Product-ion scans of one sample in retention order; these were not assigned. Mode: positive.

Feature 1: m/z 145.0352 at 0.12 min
84.960=191
97.008=71
121.966=116
122.019=1000

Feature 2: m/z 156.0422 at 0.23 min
72.938=701
73.938=45
74.938=239
90.948=228
92.949=79
108.959=35
113.964=1000
114.966=70
115.964=737
131.974=412
132.977=37
133.975=232
156.042=102

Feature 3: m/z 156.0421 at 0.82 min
72.938=663
73.938=44
74.938=53
90.948=241
108.959=45
113.964=1000
114.966=73
115.964=137
131.974=422
132.977=43
133.975=46
156.042=91

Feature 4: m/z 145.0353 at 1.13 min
84.960=160
97.008=104
104.009=36
121.967=73
122.019=1000

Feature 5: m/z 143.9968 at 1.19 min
56.965=40
60.987=42
78.998=85
84.960=1000
97.008=284
102.014=40
102.971=144
120.024=758
120.981=39
121.967=93
122.019=918

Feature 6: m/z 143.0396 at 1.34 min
60.958=33
60.987=33
78.998=77
84.960=427
97.008=211
102.014=66
102.971=74
113.964=39
118.968=50
120.024=1000

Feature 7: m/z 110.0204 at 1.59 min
55.082=32
68.943=67
72.938=118
77.999=67
82.065=41
87.005=1000
88.004=54
90.948=48
96.010=73
97.010=45
102.028=38

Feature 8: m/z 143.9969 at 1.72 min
60.959=30
60.987=40
78.998=57
84.960=877
97.008=269
99.045=32
102.013=73
102.971=146
120.024=707
120.965=32
120.981=54
121.027=39
121.967=128
122.020=1000

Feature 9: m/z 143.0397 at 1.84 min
60.958=55
78.998=68
79.018=40
84.960=285
97.008=204
102.013=84
102.971=45
118.968=31
120.024=1000

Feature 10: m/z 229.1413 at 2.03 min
84.960=59
107.025=52
148.087=151
229.141=1000

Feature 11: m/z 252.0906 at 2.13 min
53.059=55
65.923=79
91.002=78
130.887=71
161.127=64
229.075=1000
233.798=73
247.084=383
252.092=100

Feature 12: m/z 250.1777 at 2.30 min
70.929=41
121.102=53
146.148=57
153.127=47
168.917=71
186.928=167
250.178=1000

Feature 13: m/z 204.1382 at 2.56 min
72.938=101
113.964=1000
131.974=463
154.990=88
204.138=430

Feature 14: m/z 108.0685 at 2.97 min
66.035=140
67.042=137
68.050=138
80.050=126
81.058=113
85.919=77
108.069=1000

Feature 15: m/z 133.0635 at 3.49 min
65.027=105
72.962=53
89.002=744
90.002=222
91.030=87
92.038=151
93.046=82
98.008=583
100.015=46
102.938=46
117.960=232
122.969=47
133.064=1000

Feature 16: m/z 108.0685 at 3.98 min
66.035=133
67.042=136
68.050=123
80.050=119
81.058=107
84.944=42
93.045=92
108.069=1000

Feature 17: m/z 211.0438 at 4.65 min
83.022=33
119.957=46
150.066=267
151.012=48
151.069=49
152.007=737
168.077=1000
169.080=147
194.018=36
195.012=111

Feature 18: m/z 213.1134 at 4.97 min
54.010=35
75.996=42
83.022=90
84.032=44
94.947=45
98.103=48
98.907=49
121.148=43
152.007=281
195.012=129
213.114=1000

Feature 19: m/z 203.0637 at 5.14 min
128.914=51
151.013=54
203.064=1000

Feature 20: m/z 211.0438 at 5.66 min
118.863=34
150.066=93
151.012=93
152.007=1000
168.077=277
169.033=33
169.080=56
170.030=259
195.012=88
206.118=39

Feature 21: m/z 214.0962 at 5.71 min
50.066=281
70.078=356
82.101=339
87.978=1000
176.042=598

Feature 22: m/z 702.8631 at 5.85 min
90.977=455
158.964=518
226.952=1000
294.940=38
362.927=126
430.913=37

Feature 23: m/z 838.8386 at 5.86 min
90.977=354
158.964=492
226.951=1000
294.939=41
362.926=172
430.913=113

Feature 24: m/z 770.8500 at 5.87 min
64.926=31
90.977=545
158.964=605
182.154=36
226.951=1000
294.939=45
362.927=212
430.919=56
490.961=38

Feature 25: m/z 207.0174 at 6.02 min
115.964=1000
116.972=53
133.975=321
156.991=39
165.991=65
184.002=115

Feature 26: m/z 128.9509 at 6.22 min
70.942=86
77.002=123
85.007=475
86.007=1000
88.909=47
88.953=71
94.013=55
95.012=89
111.969=338
112.967=44
118.968=42

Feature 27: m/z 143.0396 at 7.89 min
60.987=42
78.997=77
84.960=494
97.008=262
102.014=62
102.971=65
113.964=41
118.967=46
120.024=1000

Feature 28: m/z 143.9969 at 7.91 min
56.966=33
60.987=30
78.998=41
84.960=1000
97.008=261
102.014=48
102.971=160
120.024=607
120.981=42
121.028=49
121.967=90
122.019=887

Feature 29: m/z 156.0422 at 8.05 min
72.938=690
73.938=61
74.938=50
90.948=237
108.959=34
113.964=1000
114.966=81
115.964=170
131.974=468
132.976=50
133.974=44
156.042=113

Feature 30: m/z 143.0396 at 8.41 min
60.959=32
60.987=33
78.998=48
84.960=447
97.008=244
102.013=92
102.971=66
118.967=44
120.024=1000

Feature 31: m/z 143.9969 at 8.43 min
60.987=44
78.998=60
84.960=915
97.008=260
102.014=66
102.971=156
104.009=44
120.024=656
120.966=36
120.981=51
121.966=100
122.020=1000

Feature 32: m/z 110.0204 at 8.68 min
68.943=40
72.938=76
77.999=105
86.007=46
87.005=1000
88.005=74
90.948=37
96.010=113

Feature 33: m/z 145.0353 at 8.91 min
84.960=146
97.008=102
104.009=33
121.966=54
122.020=1000

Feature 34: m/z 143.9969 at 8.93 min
78.998=82
84.960=836
97.008=281
102.013=48
102.971=154
104.009=46
120.024=652
120.981=32
121.966=69
122.019=1000

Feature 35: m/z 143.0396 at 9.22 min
60.958=32
78.998=63
84.960=485
97.008=280
102.014=65
102.971=77
118.968=33
120.024=1000
120.981=31

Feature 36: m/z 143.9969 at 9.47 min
78.998=34
84.960=1000
97.008=289
102.014=51
102.971=182
120.024=704
120.981=40
121.966=92
122.020=902

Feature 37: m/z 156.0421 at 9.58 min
72.938=774
73.938=51
74.097=44
74.938=54
90.948=258
108.959=31
113.964=1000
114.965=80
115.964=200
131.974=451
132.976=32
133.975=64
156.042=183

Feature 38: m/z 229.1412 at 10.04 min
84.960=66
92.081=45
95.017=109
125.048=45
148.088=131
229.141=1000

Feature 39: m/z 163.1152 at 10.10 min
57.019=53
79.022=89
80.946=85
82.015=181
95.017=72
100.025=1000
107.086=76
113.965=96
116.966=104
118.035=341
121.958=120
135.118=88
139.983=234

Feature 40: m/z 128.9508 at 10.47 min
59.061=46
69.071=31
69.993=65
70.943=45
77.002=110
85.007=200
85.040=74
86.007=1000
87.020=381
87.056=79
95.012=91
111.969=356
112.967=90

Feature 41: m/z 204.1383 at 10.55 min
72.938=94
113.964=1000
131.974=442
154.990=90
204.138=575

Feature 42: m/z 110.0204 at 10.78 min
68.050=74
69.045=60
72.938=39
77.999=120
83.061=30
87.005=1000
93.045=30
96.010=112

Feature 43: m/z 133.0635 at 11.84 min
88.005=72
89.002=1000
90.001=239
90.906=54
93.045=98
97.010=97
98.008=715
99.006=123
101.012=73
117.960=198
118.968=79
133.064=664

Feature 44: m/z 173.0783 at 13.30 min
57.955=43
63.048=47
87.020=79
88.085=55
92.037=105
104.878=52
130.061=359
132.056=65
133.064=168
173.079=1000

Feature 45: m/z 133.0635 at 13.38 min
60.081=63
73.029=170
86.097=220
89.003=209
91.030=113
92.037=132
93.046=179
98.008=179
105.045=75
118.053=66
124.841=60
133.064=1000

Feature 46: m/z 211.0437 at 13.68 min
83.022=43
109.002=37
150.066=95
151.011=143
151.070=41
152.007=1000
168.077=368
169.033=45
169.081=70
170.030=288
194.017=52
195.013=85
211.044=33

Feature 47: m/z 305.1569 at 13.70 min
170.030=380
285.929=45
305.157=1000

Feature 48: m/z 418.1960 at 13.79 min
57.082=45
64.978=50
87.978=50
88.943=44
115.113=50
295.115=56
296.150=119
337.178=108
359.160=111
376.182=62
400.187=71
410.732=64
418.195=1000

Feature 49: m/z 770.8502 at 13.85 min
90.977=447
158.964=546
226.951=1000
294.938=33
362.926=167
430.915=64

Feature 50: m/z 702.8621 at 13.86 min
90.977=481
158.964=535
226.951=1000
294.939=41
362.927=145

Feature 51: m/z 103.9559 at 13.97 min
58.066=219
60.045=61
61.040=713
61.929=151
62.930=1000
63.011=39

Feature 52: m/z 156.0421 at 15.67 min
72.938=760
73.938=60
74.938=67
90.948=228
108.959=39
113.964=1000
114.965=79
115.964=168
131.974=450
132.976=47
133.974=54
156.042=138

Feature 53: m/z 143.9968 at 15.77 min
56.966=30
60.987=48
78.998=34
84.960=1000
97.008=260
102.013=39
102.971=178
120.024=649
120.981=64
121.027=39
121.967=148
122.020=834

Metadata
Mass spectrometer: Q Exactive
Method: C18 RP UHPLC, Q Exactive, positive mode
Run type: blank
Title: Lab Serum Samples 11122019
Tags: Mouse, serum
